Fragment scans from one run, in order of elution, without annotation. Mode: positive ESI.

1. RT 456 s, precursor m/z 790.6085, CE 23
790.6146:11 747.4932:12 649.5155:16 606.5524:4 605.5496:100 352.2849:2 187.0814:2 186.0776:12 185.0768:13 184.0732:35 164.0083:6

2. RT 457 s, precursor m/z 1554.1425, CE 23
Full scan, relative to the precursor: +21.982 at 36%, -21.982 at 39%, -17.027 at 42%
812.5198:3 810.5918:12 809.5847:16 808.5814:14 790.5350:3 788.5220:3 787.6033:8 786.5997:83 783.5699:2 782.5651:5 761.5870:3 760.5842:6 750.5107:4 749.5073:4 184.0731:100

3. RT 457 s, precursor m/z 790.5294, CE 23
790.5339:67 747.4930:44 667.5268:2 649.5158:55 627.5335:5 606.5537:4 605.5498:100 187.0815:3 186.0776:15 185.0769:17 184.0733:45 164.0083:21 120.9659:3

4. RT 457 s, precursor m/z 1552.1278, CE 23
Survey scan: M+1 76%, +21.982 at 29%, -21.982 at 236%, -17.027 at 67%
1550.0721:2 812.5193:2 809.5856:10 808.5820:100 790.5324:5 787.6004:2 786.6002:6 784.5773:10 783.5704:22 782.5674:19 761.5898:3 760.5847:17 750.5115:3 749.5090:26 724.4960:5 723.4913:5 625.5164:7 603.5340:3 184.0732:49

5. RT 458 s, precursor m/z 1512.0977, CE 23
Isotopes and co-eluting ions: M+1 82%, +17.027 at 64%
786.5995:12 768.5458:7 767.5382:7 766.5369:6 761.5890:2 760.5848:3 744.5539:3 628.5378:5 627.5343:100 604.5366:5 603.5341:92 341.3049:5 184.0732:20 164.0084:2

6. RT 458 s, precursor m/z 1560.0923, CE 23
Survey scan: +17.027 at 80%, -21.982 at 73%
834.5176:5 816.5437:14 815.5355:12 814.5330:11 813.5204:8 812.5194:12 810.5938:25 809.5844:28 808.5823:43 792.5430:62 791.5384:100 790.5352:81 788.6058:5 787.6010:15 786.5996:47 784.5773:8 783.5675:12 782.5692:21 774.6000:16 768.5504:10 767.5399:7 766.5363:10 761.5892:7 760.5840:16 749.5063:10 748.4976:7 747.4917:6 723.4929:4 652.5388:5 651.5341:87 650.5187:7 649.5187:7 629.5400:13 628.5382:29 627.5345:70 603.5319:12

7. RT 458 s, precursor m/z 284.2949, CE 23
284.2947:100

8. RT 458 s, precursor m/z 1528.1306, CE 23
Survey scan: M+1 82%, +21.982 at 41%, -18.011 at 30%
809.5853:2 808.5863:3 790.5347:7 784.5832:5 783.5711:10 782.5676:10 766.5348:2 761.5916:5 760.5849:95 724.4969:2 723.4935:3 628.5391:2 184.0732:100

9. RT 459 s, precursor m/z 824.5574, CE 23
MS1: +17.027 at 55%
824.5497:78 766.4850:5 765.4826:100 756.5460:3 641.4872:6 185.0762:3 184.0732:76 162.9557:24

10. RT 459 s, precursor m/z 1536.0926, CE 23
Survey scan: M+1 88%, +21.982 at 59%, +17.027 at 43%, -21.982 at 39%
813.5209:2 812.5197:5 809.5871:3 808.5825:4 792.5432:4 791.5380:6 790.5369:7 788.5192:3 787.6030:14 786.6012:17 783.5690:3 782.5698:4 769.5555:4 768.5490:5 767.5398:3 766.5354:3 761.5872:3 760.5864:4 749.5089:2 723.4973:3 652.5380:4 651.5327:4 629.5444:3 628.5377:81 627.5343:100 604.5382:5 603.5347:5 342.3090:4 341.3047:9 185.0768:3 184.0733:46 164.0087:2

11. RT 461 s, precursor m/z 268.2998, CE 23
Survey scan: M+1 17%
268.2997:100

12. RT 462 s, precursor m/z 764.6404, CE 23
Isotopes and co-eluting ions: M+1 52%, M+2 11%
764.6392:100 500.3943:5 482.3834:1 387.2894:2 186.0776:1 185.0768:1 184.0732:3 102.1276:1

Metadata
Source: Homo sapiens
MS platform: Thermo Orbitrap Exploris 240
Material: cultured fibroblast cells
Time: 48 hours post infection
Strain: HFF-hTERT fibroblasts
Treatment: HCMV infection (TB40/E-GFP)
Sample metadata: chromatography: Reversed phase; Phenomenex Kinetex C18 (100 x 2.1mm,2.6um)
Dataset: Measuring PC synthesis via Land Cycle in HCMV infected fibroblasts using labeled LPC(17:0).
